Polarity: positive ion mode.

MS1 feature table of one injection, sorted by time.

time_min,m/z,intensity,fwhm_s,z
15.64,674.649,1.8e1,7,-
15.64,642.588,1.7e1,8,-
15.64,256.912,1.4e1,3,-
15.64,137.968,1.1e1,6,-
15.64,217.102,1.1e1,3,-
15.65,524.513,3.4e1,6,-
15.65,604.582,3.3e1,6,-
15.65,110.021,2.1e1,8,-
15.65,532.483,1.4e1,6,-
15.65,518.475,1.2e1,2,-
15.66,520.492,2.5e1,4,-
15.66,595.595,2.4e1,5,-
15.66,688.664,2.1e1,5,-
15.66,182.196,1.4e1,7,-
15.66,675.678,1.4e1,6,-
15.66,712.654,1.3e1,3,-
15.66,673.655,1.0e1,5,-
15.66,111.915,8.1e0,11,-
15.67,715.194,3.1e1,9,-
15.67,471.251,1.5e1,3,-
15.68,223.993,5.5e1,4,-
15.68,145.958,3.1e1,6,-
15.68,553.562,2.8e1,4,-
15.68,623.619,2.1e1,4,-
15.68,117.962,1.3e1,10,-
15.69,548.523,3.6e1,7,-
15.69,113.966,1.7e1,4,-
15.69,528.548,1.6e1,6,-
15.69,186.985,3.8e1,8,-
15.69,536.513,3.7e1,7,-
15.69,660.640,2.4e1,13,-
15.69,577.546,2.1e1,4,-
15.69,640.598,1.2e1,4,-
15.69,185.991,1.1e1,5,-
15.69,726.687,1.0e1,4,-
15.70,566.574,4.9e1,3,-
15.70,618.599,3.9e1,5,-
15.70,165.992,2.3e1,4,-
15.70,593.568,2.1e1,3,-
15.70,686.652,1.8e1,6,-
15.71,540.542,3.8e1,6,-
15.71,648.643,3.5e1,13,-
15.71,630.599,3.2e1,4,-
15.71,101.013,2.2e1,3,-
15.71,676.660,2.0e1,4,-
15.71,595.588,2.0e1,6,-
15.71,313.278,1.6e1,3,-
15.72,582.600,3.0e1,4,-
15.72,561.518,1.6e1,7,-
15.72,629.587,1.2e1,3,-
15.72,113.514,9.1e0,7,-
15.73,578.559,4.7e1,12,1
15.73,758.477,4.7e1,6,-
15.73,638.662,2.8e1,5,-
15.74,592.584,5.0e1,10,-
15.74,764.435,3.6e1,4,-
15.74,245.886,3.3e1,3,-
15.74,646.627,2.9e1,7,-
15.74,616.594,2.5e1,5,-
15.74,619.597,2.3e1,5,-
15.74,666.681,1.9e1,6,-
15.74,606.599,3.8e1,13,-
15.74,610.632,3.6e1,6,-
15.74,650.659,3.6e1,6,-
15.74,624.638,2.8e1,2,-
15.74,537.522,2.3e1,4,-
15.74,103.959,1.9e1,10,-
15.74,675.672,1.0e1,5,-
15.74,109.519,7.1e0,3,-
15.75,522.503,3.7e1,16,-
15.75,589.555,2.3e1,4,-
15.75,114.018,2.1e1,14,-
15.75,102.133,1.7e1,4,-
15.75,504.439,1.5e1,4,-
15.75,182.188,1.5e1,5,-
15.75,583.599,1.4e1,5,-
15.75,229.141,8.1e0,9,-
15.76,580.583,4.5e1,12,-
15.76,560.528,3.2e1,4,-
15.76,607.428,2.6e1,5,-
15.76,110.018,1.8e1,13,-
15.76,157.085,1.3e1,5,-
15.76,584.490,1.2e1,4,-
15.77,356.193,3.6e1,3,-
15.77,591.564,3.4e1,3,-
15.77,504.463,1.2e1,3,-
15.77,497.490,8.1e0,4,-
15.78,354.195,6.2e1,4,-
15.78,620.613,3.8e1,4,-
15.78,616.570,3.6e1,3,-
15.78,145.959,2.7e1,7,-
15.78,617.573,2.3e1,2,-
15.78,250.174,2.1e1,3,-
15.79,554.567,4.6e1,3,-
15.79,604.584,4.4e1,7,-
15.79,524.519,4.1e1,6,-
15.79,142.990,2.1e1,7,-
15.80,140.993,4.3e1,8,-
15.80,622.627,3.9e1,17,-
15.80,560.516,2.5e1,3,-
15.80,575.535,1.8e1,8,-
15.80,355.208,1.8e1,5,-
15.80,186.984,3.1e1,15,-
15.80,715.191,2.8e1,4,1
15.80,678.667,2.3e1,4,-
15.80,413.268,2.1e1,10,-
15.80,692.674,1.9e1,4,-
15.80,647.619,1.5e1,5,-
15.80,706.690,1.4e1,5,-
15.81,564.554,5.0e1,14,-
15.81,594.597,4.0e1,20,-
15.81,630.587,2.8e1,5,-
15.81,691.665,1.5e1,5,-
15.81,171.153,1.1e1,5,-
15.82,243.889,5.8e1,15,-
15.82,113.018,4.5e1,13,-
15.82,284.916,3.2e1,5,-
15.82,526.530,3.1e1,12,-
15.82,553.552,3.1e1,5,-
15.82,652.652,2.5e1,9,-
15.82,563.534,2.1e1,9,-
15.82,842.541,1.2e1,4,-
15.83,579.569,3.2e1,10,-
15.83,650.652,3.1e1,5,-
15.83,520.485,2.4e1,9,-
15.83,573.504,1.8e1,5,-
15.83,615.543,1.5e1,5,-
15.84,112.518,3.9e1,18,-
15.84,602.562,2.8e1,7,-
15.84,102.128,2.3e1,8,-
15.84,651.666,1.3e1,4,-
15.84,157.087,1.2e1,4,-
15.85,138.977,1.9e1,10,-
15.85,619.595,1.7e1,5,-
15.85,704.729,9.8e0,6,-
15.85,578.568,5.4e1,29,-
15.85,614.550,2.8e1,7,-
15.85,567.567,2.7e1,3,-
15.85,101.010,2.5e1,5,-
15.85,508.493,2.2e1,10,-
15.85,546.499,2.0e1,22,-
15.85,285.916,1.1e1,4,-
15.86,588.551,3.2e1,12,-
15.86,546.508,2.5e1,9,-
15.86,599.539,1.7e1,5,-
15.87,182.968,5.0e1,12,-
15.87,550.537,4.5e1,35,-
15.87,140.959,1.6e1,5,-
15.87,511.494,1.4e1,5,-
15.87,241.878,9.1e0,6,-
15.88,606.604,4.4e1,4,-
15.88,453.794,1.6e1,4,-
15.88,513.529,1.3e1,6,-
15.89,143.959,5.8e1,4,-
15.89,382.211,4.2e1,5,-
15.89,590.560,3.6e1,9,-
15.89,536.514,3.4e1,4,-
15.89,589.542,2.3e1,4,-
15.89,498.509,2.3e1,5,-
15.89,507.258,1.5e1,4,-
15.89,617.422,1.3e1,3,-
15.90,380.215,5.9e1,3,-
15.90,624.631,2.9e1,4,-
15.90,339.186,2.8e1,3,-
15.90,537.528,2.6e1,7,-
15.90,605.572,2.5e1,7,-
15.90,704.694,2.0e1,8,-
15.90,105.951,1.1e1,4,-
15.90,337.272,9.1e0,4,-
15.90,795.556,7.1e0,4,-
15.91,587.527,1.4e1,4,-
15.91,112.085,1.1e1,6,-
15.91,538.539,4.9e1,16,-
15.91,620.611,4.5e1,7,1
15.91,554.560,4.4e1,12,-
15.91,616.586,3.4e1,9,-
15.91,510.497,2.8e1,9,-
15.91,601.546,1.9e1,4,-
15.91,626.656,1.3e1,6,-
15.92,564.552,5.4e1,9,-
15.93,140.997,4.5e1,9,-
15.93,648.654,3.6e1,4,-
15.93,610.622,2.8e1,3,-
15.93,690.695,2.4e1,7,-
15.93,586.533,2.2e1,10,-
15.93,492.465,1.6e1,5,-
15.94,662.658,3.4e1,9,-
15.94,413.279,2.1e1,5,-
15.94,526.419,8.2e0,2,-
15.95,562.545,3.9e1,7,-
15.95,536.519,3.8e1,7,-
15.95,650.660,3.2e1,8,-
15.95,602.575,2.8e1,5,-
15.95,676.667,2.3e1,4,-
15.96,146.982,3.0e1,8,-
15.96,574.541,2.8e1,8,-
15.96,617.415,1.7e1,4,-
15.96,217.112,1.5e1,4,-
15.96,535.505,1.5e1,4,-
15.96,241.887,9.8e0,7,-
